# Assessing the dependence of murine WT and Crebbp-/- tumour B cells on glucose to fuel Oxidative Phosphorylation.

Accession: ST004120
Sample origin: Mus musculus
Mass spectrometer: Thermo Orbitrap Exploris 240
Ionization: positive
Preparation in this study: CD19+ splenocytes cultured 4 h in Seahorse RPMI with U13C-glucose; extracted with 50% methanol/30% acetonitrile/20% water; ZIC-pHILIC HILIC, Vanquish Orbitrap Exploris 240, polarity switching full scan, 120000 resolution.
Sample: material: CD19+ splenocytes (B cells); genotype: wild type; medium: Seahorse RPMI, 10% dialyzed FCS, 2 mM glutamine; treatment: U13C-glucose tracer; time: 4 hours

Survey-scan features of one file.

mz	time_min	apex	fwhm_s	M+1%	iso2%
440.358	1.36	1.9e5	11	-	-
554.288	1.36	1.9e5	10	-	-
641.347	1.36	1.8e5	12	-	-
438.379	1.36	1.8e5	9	-	-
88.401	1.36	1.7e5	11	-	-
458.421	1.36	1.6e5	9	-	-
90.178	1.36	1.3e5	12	-	-
449.186	1.36	1.3e5	8	-	-
796.586	1.37	7.8e5	16	-	-
432.254	1.37	6.6e5	12	-	-
704.524	1.37	6.1e5	14	-	-
415.226	1.37	5.7e5	12	-	-
679.570	1.37	5.1e5	15	-	-
780.590	1.37	4.6e5	16	38	-
108.060	1.37	4.2e5	5	-	-
692.559	1.37	3.4e5	14	-	-
413.307	1.37	3.2e5	11	-	-
84.509	1.37	2.8e5	15	-	-
76.175	1.37	2.6e5	17	-	-
226.993	1.37	2.5e5	16	-	-
432.263	1.37	2.3e5	13	-	-
455.334	1.37	2.2e5	14	-	-
824.652	1.37	2.1e5	13	-	-
728.559	1.37	1.9e5	13	-	-
83.068	1.37	1.6e5	13	-	-
82.732	1.37	1.3e5	7	-	-
846.443	1.39	7.6e5	8	62	-
427.303	1.39	6.4e5	10	-	-
87.400	1.39	6.1e5	5	-	-
769.506	1.39	6.0e5	11	-	-
821.626	1.39	5.1e5	12	-	-
689.583	1.39	4.5e5	17	-	-
760.645	1.39	3.6e5	12	42	-
815.692	1.39	3.5e5	15	-	-
697.579	1.39	3.3e5	7	-	-
731.605	1.39	3.0e5	12	-	-
785.653	1.39	2.9e5	13	-	-
797.536	1.39	2.8e5	12	-	-
860.616	1.39	2.5e5	13	-	-
360.319	1.39	2.5e5	17	-	-
446.254	1.39	2.5e5	15	-	-
816.591	1.39	2.4e5	14	-	-
700.590	1.39	2.4e5	18	-	-
85.395	1.39	2.4e5	8	-	-
745.646	1.39	2.3e5	11	-	-
758.629	1.39	2.3e5	11	-	-
530.288	1.39	2.2e5	13	-	-
362.290	1.39	2.1e5	10	-	-
749.616	1.39	2.0e5	14	-	-
205.143	1.39	2.0e5	6	-	-
327.253	1.39	1.9e5	8	-	-
81.730	1.39	1.7e5	13	-	-
387.193	1.40	9.6e5	11	18	-
397.201	1.40	8.8e5	13	32	-
691.529	1.40	7.7e5	18	34	-
313.274	1.40	7.2e5	16	-	-
79.512	1.40	6.2e5	17	-	-
717.615	1.40	6.1e5	17	-	-
404.220	1.40	5.8e5	11	26	-
701.560	1.40	5.6e5	11	43	-
391.325	1.40	5.4e5	11	-	-
76.398	1.40	4.4e5	17	-	-
327.008	1.40	3.3e5	9	-	-
78.175	1.40	2.7e5	15	-	-
474.268	1.40	2.4e5	10	-	-
790.576	1.40	2.1e5	13	-	-
81.953	1.40	1.5e5	14	-	-
243.183	1.42	6.3e5	15	35	-
119.087	1.42	3.6e5	13	-	-
350.327	1.42	2.0e5	14	-	-
191.164	1.42	1.7e5	9	-	-
506.362	1.42	1.5e5	10	-	-
526.293	1.42	1.4e5	5	-	-
814.664	1.42	1.3e5	7	-	-
348.311	1.43	8.8e5	17	26	-
228.196	1.43	8.4e5	14	-	-
374.307	1.43	5.5e5	17	-	-
720.591	1.43	4.9e5	14	48	-
183.078	1.43	3.9e5	5	-	-
585.317	1.43	3.4e5	14	46	-
707.598	1.43	3.1e5	13	-	-
550.387	1.43	2.3e5	8	-	-
415.188	1.43	2.2e5	6	-	-
728.622	1.43	2.2e5	18	-	-
336.181	1.43	2.0e5	23	-	-
457.239	1.43	1.7e5	13	-	-
195.138	1.43	1.2e5	7	-	-
658.543	1.45	5.3e5	16	40	-
207.159	1.45	5.1e5	7	-	-
428.374	1.45	5.1e5	11	-	-
135.080	1.45	4.0e5	11	-	-
461.273	1.45	3.7e5	12	-	-
508.376	1.45	3.7e5	10	-	-
524.345	1.45	3.0e5	11	-	-
332.288	1.45	2.6e5	11	-	-
689.560	1.45	2.4e5	10	-	-
675.544	1.45	2.3e5	13	-	-
131.093	1.45	2.1e5	5	-	-
552.403	1.45	1.7e5	9	-	-
774.601	1.45	1.6e5	17	-	-
524.338	1.45	1.4e5	6	-	-
570.356	1.45	1.4e5	6	-	-
707.504	1.45	1.2e5	13	-	-
651.538	1.46	5.0e5	16	-	-
538.387	1.46	4.4e5	12	-	-
773.626	1.46	2.9e5	17	-	-
251.185	1.46	1.5e5	6	-	-
82.053	1.46	1.5e5	12	-	-
546.354	1.48	7.4e5	14	-	-
454.293	1.48	3.8e5	8	-	-
544.340	1.48	3.1e5	9	-	-
680.571	1.48	2.4e5	11	-	-
398.327	1.49	5.9e5	9	32	-
158.154	1.49	5.5e5	6	-	-
226.180	1.49	4.2e5	6	-	-
426.358	1.49	2.9e5	12	-	-
494.324	1.49	2.8e5	8	-	-
180.159	1.49	2.4e5	6	-	-
438.298	1.49	2.4e5	10	-	-
476.307	1.49	2.2e5	6	-	-
124.085	1.49	2.2e5	6	-	-
690.532	1.49	1.9e5	12	-	-
131.093	1.49	1.9e5	6	-	-
107.070	1.49	1.4e5	6	-	-
736.463	1.49	1.4e5	9	-	-
564.359	1.49	1.2e5	6	-	-
244.191	1.51	3.8e5	6	-	-
300.290	1.51	2.2e5	14	-	-
466.329	1.51	1.9e5	13	-	-
179.128	1.52	9.1e5	5	-	-
371.327	1.52	4.0e5	8	-	-
547.357	1.52	2.4e5	13	-	-
196.154	1.52	2.2e5	6	-	-
199.112	1.52	1.9e5	18	-	-
419.316	1.52	1.4e5	13	-	-
480.345	1.54	4.4e5	10	29	-
226.144	1.54	3.1e5	6	-	-
172.133	1.54	2.7e5	10	-	-
193.144	1.54	2.3e5	5	-	-
388.254	1.54	2.3e5	6	-	-
720.565	1.54	2.2e5	9	-	-
370.295	1.54	2.2e5	7	-	-
432.280	1.54	1.7e5	6	-	-
253.155	1.54	1.7e5	34	-	-
197.117	1.54	1.2e5	5	-	-
416.337	1.55	6.8e5	6	-	-
483.364	1.55	3.2e5	8	-	-
344.228	1.55	2.5e5	6	-	-
468.309	1.55	2.3e5	7	-	-
262.144	1.55	1.5e5	7	-	-
208.133	1.55	1.4e5	37	-	-
123.092	1.55	1.2e5	7	-	-
128.107	1.55	9.6e4	16	-	-
518.322	1.57	8.8e5	9	31	-
313.176	1.57	6.1e5	6	-	-
239.149	1.57	4.9e5	3	-	-
316.248	1.57	4.5e5	3	-	-
707.428	1.57	4.1e5	8	42	-
388.306	1.57	4.1e5	5	-	-
735.460	1.57	3.9e5	11	-	-
360.275	1.57	3.7e5	3	-	-
182.139	1.57	3.4e5	4	-	-
193.133	1.57	1.9e5	10	-	-
226.107	1.57	1.7e5	9	-	-
299.149	1.57	1.5e5	6	-	-
288.144	1.57	1.2e5	14	-	-
171.102	1.57	1.2e5	13	-	-
169.086	1.57	9.8e4	8	-	-
135.102	1.57	9.8e4	9	-	-
286.201	1.57	9.4e4	6	-	-
304.212	1.58	3.9e5	4	-	-
410.185	1.58	2.6e5	4	-	-
380.174	1.58	2.3e5	4	-	-
394.190	1.58	2.2e5	6	-	-
524.216	1.58	2.1e5	7	-	-
183.102	1.58	2.0e5	14	-	-
318.155	1.58	1.9e5	4	-	-
167.107	1.58	1.8e5	17	-	-
180.102	1.58	1.8e5	14	-	-
523.233	1.58	1.5e5	5	-	-
336.148	1.58	1.5e5	4	-	-
216.123	1.58	1.4e5	19	-	-
225.123	1.58	1.4e5	10	-	-
224.128	1.58	1.3e5	27	-	-
172.097	1.60	8.0e5	4	-	-
110.065	1.60	6.3e5	9	-	-
212.087	1.60	4.7e5	15	-	-
385.197	1.60	3.3e5	8	-	-
198.124	1.60	2.2e5	7	-	-
396.169	1.60	2.2e5	5	-	-
206.139	1.60	2.2e5	8	-	-
312.144	1.60	1.9e5	6	-	-
281.150	1.60	1.8e5	7	-	-
532.721	1.60	1.8e5	6	-	-
452.285	1.60	1.7e5	8	-	-
184.091	1.60	1.5e5	8	-	-
439.211	1.60	1.4e5	13	-	-
171.108	1.60	1.0e5	11	-	-
280.121	1.62	4.2e5	8	-	-
578.274	1.62	4.1e5	17	39	-
